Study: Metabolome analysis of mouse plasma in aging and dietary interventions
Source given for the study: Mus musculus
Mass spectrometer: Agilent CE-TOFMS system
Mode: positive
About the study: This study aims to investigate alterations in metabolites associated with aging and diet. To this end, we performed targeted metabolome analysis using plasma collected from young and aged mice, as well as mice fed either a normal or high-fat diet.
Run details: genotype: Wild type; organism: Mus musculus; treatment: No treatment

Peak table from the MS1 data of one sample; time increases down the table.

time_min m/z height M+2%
21.25 311.260 4.4e3 -
21.25 165.014 2.9e3 -
21.25 164.985 2.3e3 -
21.27 116.996 5.0e3 -
21.27 93.050 4.2e3 -
21.29 107.069 3.7e3 -
21.31 64.019 2.6e3 -
21.32 129.033 1.3e4 -
21.32 65.996 8.7e3 -
21.33 66.277 7.1e3 -
21.34 68.014 3.5e3 -
21.35 67.280 2.7e3 -
21.35 51.106 2.3e3 -
21.38 65.939 9.5e3 -
21.40 66.437 5.5e3 -
21.40 116.986 4.3e3 -
21.40 297.245 2.6e3 -
21.40 201.112 2.5e3 -
21.41 311.254 4.4e3 -
21.41 68.021 4.1e3 -
21.41 162.995 3.7e3 -
21.41 66.888 3.4e3 -
21.41 87.081 2.7e3 -
21.42 182.038 2.8e3 -
21.43 385.290 2.3e3 -
21.47 66.160 1.2e4 -
21.47 165.008 2.6e3 -
21.50 107.072 3.4e3 -
21.51 66.181 1.3e4 -
21.52 97.172 3.5e3 -
21.53 487.366 2.7e3 -
21.55 66.230 7.9e3 -
21.57 165.016 2.7e3 -
21.57 67.342 2.3e3 -
21.58 68.076 2.5e3 -
21.60 183.211 2.3e3 -
21.62 67.162 3.4e3 -
21.62 182.038 3.3e3 -
21.63 162.990 4.3e3 -
21.63 165.008 3.2e3 -
21.64 66.728 3.8e3 -
21.65 116.996 5.1e3 -
21.65 64.980 2.5e3 -
21.65 83.149 2.4e3 -
21.67 66.823 3.5e3 -
21.69 425.219 6.9e3 -
21.70 385.290 2.4e3 -
21.70 267.228 2.3e3 -
21.70 197.229 2.3e3 -
21.71 107.069 4.4e3 -
21.74 66.371 5.9e3 -
21.74 116.986 4.3e3 -
21.75 66.804 3.9e3 -
21.78 97.171 4.9e3 -
21.78 251.073 3.0e3 -
21.79 66.563 4.7e3 -
21.79 101.009 2.8e3 -
21.79 421.354 2.5e3 -
21.80 66.181 1.3e4 -
21.80 165.008 3.0e3 -
21.80 87.081 2.6e3 -
21.81 66.441 5.9e3 -
21.83 151.094 5.0e3 -
21.83 116.996 4.7e3 -
21.83 68.020 3.9e3 -
21.84 93.053 3.2e3 -
21.87 106.087 2.4e3 -
21.89 182.033 2.8e3 -
21.89 64.980 2.6e3 -
21.90 65.911 9.7e3 -
21.90 66.319 6.5e3 -
21.90 183.215 2.4e3 -
21.91 66.427 5.8e3 -
21.91 67.380 2.5e3 -
21.91 64.020 2.3e3 -
21.92 116.986 4.0e3 -
21.95 66.568 4.6e3 -
21.97 117.006 2.8e3 -
21.98 66.230 8.1e3 -
21.99 65.822 1.1e4 -
21.99 297.239 2.5e3 -
21.99 267.228 2.3e3 -
22.01 68.023 4.1e3 -
22.02 66.733 4.0e3 -
22.02 107.072 3.2e3 -
22.04 66.338 6.4e3 -
22.05 162.995 3.6e3 -
22.05 64.016 2.5e3 -
22.07 68.076 2.6e3 -
22.07 67.413 2.4e3 -
22.08 147.041 9.4e3 -
22.09 129.033 1.3e4 -
22.10 65.846 1.1e4 -
22.10 66.024 8.5e3 -
22.10 311.254 4.8e3 -
22.10 66.964 3.1e3 -
22.10 64.980 2.7e3 -
22.11 107.069 3.4e3 -
22.13 101.009 2.9e3 -
22.13 67.290 2.5e3 -
22.13 67.503 2.2e3 -
22.14 201.112 2.4e3 -
22.17 116.996 5.7e3 -
22.17 162.995 3.9e3 -
22.17 182.033 2.8e3 -
22.19 68.020 4.2e3 -
22.20 182.038 3.0e3 -
22.21 93.050 4.7e3 -
22.21 101.013 2.6e3 -
22.22 297.239 2.7e3 -
22.24 66.024 8.4e3 -
22.24 164.985 2.2e3 -
22.25 66.917 3.1e3 -
22.25 67.465 2.3e3 -
22.27 66.253 8.0e3 -
22.27 66.592 4.7e3 -
22.28 68.017 4.0e3 -
22.29 66.658 4.2e3 -
22.29 67.171 3.6e3 -
22.30 65.832 1.1e4 -
22.31 64.984 2.8e3 -
22.32 116.986 4.3e3 -
22.32 162.991 3.7e3 -
22.33 66.983 3.0e3 -
22.35 67.002 3.0e3 -
22.35 183.211 2.3e3 -
22.35 64.961 2.2e3 -
22.37 117.009 2.8e3 -
22.37 67.313 2.5e3 -
22.39 67.025 3.2e3 -
22.40 66.230 8.2e3 -
22.41 66.662 4.3e3 -
22.41 251.073 2.5e3 -
22.41 97.211 2.3e3 -
22.42 93.050 3.9e3 -
22.42 297.239 2.8e3 -
22.42 83.149 2.4e3 -
22.43 66.196 9.7e3 -
22.45 311.260 4.0e3 -
22.47 66.160 1.2e4 -
22.48 65.794 1.3e4 -
22.48 66.959 3.0e3 -
22.50 64.018 3.0e3 -
22.50 385.298 2.4e3 -
22.52 425.219 6.5e3 -
22.54 55.037 9.8e3 -
22.54 101.009 2.8e3 -
22.57 93.053 4.0e3 -
22.57 487.366 2.6e3 -
22.60 66.024 8.4e3 -
22.60 457.352 3.1e3 -
22.60 64.835 2.2e3 -
22.61 66.183 1.2e4 -
22.61 68.997 5.9e3 -
22.61 165.008 2.8e3 -
22.61 67.361 2.3e3 -
22.62 129.033 1.2e4 -
22.64 107.072 3.5e3 -
22.65 97.211 2.3e3 -
22.67 66.305 6.6e3 -
22.67 413.323 3.6e3 -
22.69 311.260 3.9e3 -
22.70 65.855 1.1e4 -
22.71 116.986 4.5e3 -
22.71 162.990 3.9e3 -
22.71 487.358 3.1e3 -
22.71 117.010 2.9e3 -
22.72 116.996 5.2e3 -
22.72 162.995 4.1e3 -
22.72 67.328 2.6e3 -
22.72 87.079 2.4e3 -
22.73 65.822 1.2e4 -
22.73 66.785 3.7e3 -
22.73 297.245 2.6e3 -
22.77 66.479 5.2e3 -
22.78 67.512 2.2e3 -
22.81 83.149 2.4e3 -
22.82 66.578 4.6e3 -
22.83 385.298 2.5e3 -
22.84 162.990 3.7e3 -
22.84 66.907 3.4e3 -
22.88 267.228 2.3e3 -
22.90 107.069 3.5e3 -
22.91 66.775 3.8e3 -
22.92 165.008 2.7e3 -
22.93 64.019 2.8e3 -
22.94 93.050 3.7e3 -
22.94 67.356 2.4e3 -
22.95 67.328 2.8e3 -
22.97 251.073 2.5e3 -
22.97 67.380 2.2e3 -
22.98 182.038 3.1e3 -
22.99 66.253 7.5e3 -
22.99 66.667 4.1e3 -
22.99 66.988 3.0e3 -
22.99 87.081 2.6e3 -
23.00 116.991 5.9e3 -
23.00 84.962 2.8e3 -
23.00 297.239 2.5e3 -
23.00 385.298 2.5e3 -
23.02 66.024 8.8e3 -
23.02 107.072 3.2e3 -
23.02 199.074 2.2e3 -
23.05 67.507 2.2e3 -
23.09 66.160 1.2e4 -
23.10 68.019 3.9e3 -
23.11 67.181 3.1e3 -
23.12 64.019 2.7e3 -
23.13 51.106 2.3e3 -
23.14 66.799 3.6e3 -
23.15 66.305 6.7e3 -
23.15 165.009 2.7e3 -
23.18 267.234 2.3e3 -
23.19 107.069 4.0e3 -
23.21 162.995 3.5e3 -
23.21 64.015 2.4e3 -
23.23 83.149 2.4e3 -
23.25 93.052 4.0e3 -
23.27 66.427 5.7e3 -
23.28 66.160 1.3e4 -
23.30 413.330 3.2e3 -
23.30 137.032 2.6e3 -
23.31 116.996 5.0e3 -
23.31 162.990 3.9e3 -
23.31 64.956 2.4e3 -
23.32 201.111 2.4e3 -
23.34 68.072 2.6e3 -
23.35 67.219 2.8e3 -
23.37 66.362 5.9e3 -
23.39 182.033 3.0e3 -
23.39 165.008 3.0e3 -
23.39 385.290 2.5e3 -
23.39 166.065 2.3e3 -
23.41 425.219 6.9e3 -
23.43 68.019 4.2e3 -
23.43 83.149 2.3e3 -
23.44 68.076 2.2e3 -
23.45 107.072 3.4e3 -
23.49 116.986 4.3e3 -
23.49 64.016 2.3e3 -
23.50 66.907 3.2e3 -
23.50 101.009 2.8e3 -
23.50 197.229 2.2e3 -
23.51 297.245 2.5e3 -
23.51 67.465 2.2e3 -
23.52 69.000 5.0e3 -
23.53 203.078 3.2e3 -
23.53 182.038 2.9e3 -
23.54 66.029 8.6e3 -
23.55 116.996 5.1e3 -
23.55 67.285 2.7e3 -
23.57 66.399 5.6e3 -
23.57 165.009 2.9e3 -
23.61 68.023 4.1e3 -
23.61 251.073 2.5e3 -
23.62 66.455 5.3e3 -
23.62 68.077 3.0e3 -
23.63 107.069 3.2e3 -
23.64 385.298 2.4e3 -
23.64 267.234 2.3e3 -
23.65 297.238 2.7e3 -
23.67 66.926 3.4e3 -
23.67 87.082 2.7e3 -
23.68 64.016 2.3e3 -
23.69 129.029 1.2e4 -
23.70 66.371 6.0e3 -
23.70 67.242 2.8e3 -
23.71 65.790 1.2e4 -
23.71 66.497 5.1e3 -
23.73 68.076 2.6e3 -
23.74 66.818 3.5e3 -
23.75 93.050 3.9e3 -
23.77 93.053 3.6e3 -
23.77 165.008 2.8e3 -
23.78 487.358 3.2e3 -
23.78 182.032 2.9e3 -
23.78 64.020 2.5e3 -
23.78 84.077 2.3e3 -
23.81 267.228 2.4e3 -
23.81 385.291 2.3e3 -
23.82 66.700 4.0e3 -
23.83 135.028 4.3e3 -
23.83 68.020 3.7e3 -
23.84 129.033 1.2e4 -
23.84 66.502 5.1e3 -
23.84 66.974 3.1e3 -
23.84 251.073 2.5e3 -
23.85 55.037 1.0e4 -
23.87 68.071 2.5e3 -
23.88 66.634 4.5e3 -
23.88 107.069 3.3e3 -
23.90 65.958 9.0e3 -
23.90 97.171 6.8e3 -
23.90 66.794 3.6e3 -
23.90 83.149 2.6e3 -
23.92 182.033 2.7e3 -
23.92 64.016 2.5e3 -
23.93 66.029 8.6e3 -
23.93 116.986 4.8e3 -
23.93 201.117 2.2e3 -
23.94 68.072 2.5e3 -
23.97 67.016 3.0e3 -
23.97 84.959 2.6e3 -
23.97 67.550 2.2e3 -
23.99 65.766 1.3e4 -
23.99 66.630 4.1e3 -
24.00 66.160 1.2e4 -
24.02 67.162 3.3e3 -
24.02 117.009 3.0e3 -
24.03 251.073 2.7e3 -
24.08 66.343 6.3e3 -
24.08 197.224 2.4e3 -
24.09 297.239 2.7e3 -
24.10 67.026 3.4e3 -
24.10 66.983 3.2e3 -
24.10 64.951 2.3e3 -
24.11 107.069 3.6e3 -
24.12 297.245 2.5e3 -
24.15 66.024 8.7e3 -
24.15 66.888 3.3e3 -
24.15 165.008 2.6e3 -
24.17 64.020 2.5e3 -
24.18 66.507 5.1e3 -
24.19 66.870 3.4e3 -
24.20 68.072 2.9e3 -
24.22 67.526 2.2e3 -
24.22 51.106 2.2e3 -
24.23 66.771 3.7e3 -
24.23 67.295 2.5e3 -
24.25 66.832 3.5e3 -
24.27 107.069 3.9e3 -
24.27 67.200 3.0e3 -
24.27 385.291 2.5e3 -
24.28 116.996 5.3e3 -
24.28 162.995 4.6e3 -
24.28 84.962 3.2e3 -
24.28 64.016 2.5e3 -
24.28 223.102 2.4e3 -
24.29 162.990 4.4e3 -
24.29 87.082 2.8e3 -
24.30 66.024 8.6e3 -
24.30 66.950 3.3e3 -
24.30 297.245 2.6e3 -
24.31 182.033 3.3e3 -
24.31 165.008 2.4e3 -
24.32 66.766 3.9e3 -
24.33 67.209 3.0e3 -
24.34 66.450 5.7e3 -
24.34 165.015 3.3e3 -
24.34 164.985 2.3e3 -
24.35 66.230 8.1e3 -
24.35 125.043 2.3e3 -
24.38 251.080 2.6e3 -
24.39 66.578 4.8e3 -
24.39 67.342 2.3e3 -
24.42 66.531 4.7e3 -
24.43 203.078 3.0e3 -
24.43 251.073 2.7e3 -
24.44 67.219 2.8e3 -
24.45 66.832 3.4e3 -
24.45 64.021 2.6e3 -
24.49 129.033 1.3e4 -
24.49 67.356 2.5e3 -
24.49 385.298 2.4e3 -
24.50 107.069 4.0e3 -
24.50 297.239 2.6e3 -
24.52 355.281 6.2e3 -
24.52 117.009 2.8e3 -
24.53 66.502 5.1e3 -
24.54 67.170 3.3e3 -
24.54 67.025 3.2e3 -
24.54 251.080 2.2e3 -
24.55 66.230 8.1e3 -
24.55 93.050 4.0e3 -
24.57 66.964 3.1e3 -
24.58 116.986 4.2e3 -
24.58 68.020 3.8e3 -
24.58 66.738 3.8e3 -
24.59 297.245 2.7e3 -
24.60 68.075 2.4e3 -
24.63 101.013 2.5e3 -
24.64 182.038 2.5e3 -
24.65 93.053 3.5e3 -
24.67 297.239 2.7e3 -
24.69 66.029 8.4e3 -
24.69 66.658 4.3e3 -
24.70 162.995 4.2e3 -
24.70 68.017 3.9e3 -
24.70 67.200 2.9e3 -
24.71 66.710 4.2e3 -
24.72 101.009 3.1e3 -
24.73 129.033 1.2e4 -
24.73 55.037 9.9e3 -
24.75 68.068 2.4e3 -
24.77 66.667 4.1e3 -
24.78 64.019 2.5e3 -
24.79 66.418 5.7e3 -
24.79 107.069 3.9e3 -
24.82 297.239 2.6e3 -
24.83 68.072 2.4e3 -
